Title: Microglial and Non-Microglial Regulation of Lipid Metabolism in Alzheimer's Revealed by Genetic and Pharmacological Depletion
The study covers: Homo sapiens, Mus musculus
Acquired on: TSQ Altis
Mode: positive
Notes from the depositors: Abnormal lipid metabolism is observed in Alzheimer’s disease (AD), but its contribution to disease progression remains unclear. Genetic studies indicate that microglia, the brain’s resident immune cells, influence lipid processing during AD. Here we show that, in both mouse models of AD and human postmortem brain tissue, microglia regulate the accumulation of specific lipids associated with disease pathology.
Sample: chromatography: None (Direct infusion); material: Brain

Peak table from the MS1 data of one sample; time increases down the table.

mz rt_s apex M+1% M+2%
597.6 4 4.1e5 - -
601.6 4 4.3e5 - -
561.8 5 4.0e5 - -
510.5 6 4.7e5 - -
553.6 6 4.3e5 - -
619.5 6 3.9e5 - -
719.0 6 3.8e5 - -
662.7 7 4.4e5 - -
508.6 7 4.3e5 - -
628.3 8 4.6e5 - -
535.1 8 4.5e5 - -
639.4 9 4.2e5 - -
730.5 9 9.2e5 - -
585.5 9 5.0e5 - -
656.9 9 4.8e5 62 -
719.3 9 4.0e5 - -
542.7 10 4.0e5 - -
909.9 10 3.8e5 - -
602.6 10 4.0e5 - -
685.4 11 4.7e5 - -
504.9 11 4.7e5 - -
691.0 11 4.5e5 - -
617.7 11 4.3e5 - -
597.5 11 4.4e5 - -
640.5 11 4.0e5 - -
515.7 11 3.9e5 - -
669.6 12 6.4e5 - -
570.2 12 5.7e5 - -
729.5 12 4.4e5 - -
554.8 13 5.8e5 - -
600.6 13 5.2e5 - -
598.4 13 4.7e5 - -
596.6 13 4.7e5 - -
560.8 13 4.4e5 - -
642.6 13 3.9e5 - -
571.0 13 5.0e5 - -
930.4 13 4.9e5 - -
514.9 13 4.4e5 - -
671.6 13 4.1e5 - -
717.0 13 4.0e5 - -
725.8 13 3.9e5 - -
937.4 14 4.8e5 - -
620.7 14 4.2e5 - -
558.6 14 6.3e5 - -
607.0 14 4.9e5 - -
952.6 14 4.0e5 - -
523.5 14 4.0e5 - -
520.9 14 3.9e5 - -
649.8 14 3.9e5 - -
552.9 15 4.1e5 - -
623.8 15 3.8e5 - -
718.5 15 4.3e5 - -
653.2 15 4.3e5 - -
578.9 16 4.4e5 - -
919.6 16 3.8e5 - -
616.9 16 4.9e5 - -
645.4 16 3.9e5 - -
576.0 17 3.9e5 - -
531.3 17 5.0e5 - -
938.4 17 4.7e5 - -
659.5 18 4.6e5 - -
629.2 18 4.4e5 - -
994.2 18 3.9e5 - -
575.4 18 6.5e5 - -
593.1 18 5.8e5 - -
529.1 18 5.7e5 - -
591.9 18 5.0e5 - -
596.2 18 4.2e5 - -
577.7 18 4.2e5 - -
620.8 18 3.8e5 - -
712.7 19 5.5e5 - -
603.6 19 4.7e5 - -
524.8 19 4.5e5 - -
956.4 19 3.9e5 - -
667.1 19 3.8e5 - -
598.9 19 5.0e5 - -
535.3 19 4.9e5 - -
713.7 19 4.4e5 - -
667.8 19 4.0e5 - -
651.4 20 7.0e5 67 -
946.6 20 5.1e5 72 -
543.6 20 4.2e5 - -
580.5 20 3.9e5 - -
619.4 21 4.2e5 - -
721.1 21 4.0e5 - -
930.5 21 5.2e5 - -
728.5 21 4.3e5 - -
582.8 21 4.3e5 - -
966.5 21 3.9e5 90 -
570.4 22 6.1e5 - -
613.9 22 4.1e5 - -
951.4 22 4.0e5 - -
563.6 22 4.0e5 - -
636.1 22 3.9e5 - -
672.7 22 3.9e5 - -
915.2 22 4.7e5 - -
727.4 22 4.4e5 - -
527.0 22 4.2e5 - -
621.1 22 4.0e5 - -
557.8 22 3.9e5 - -
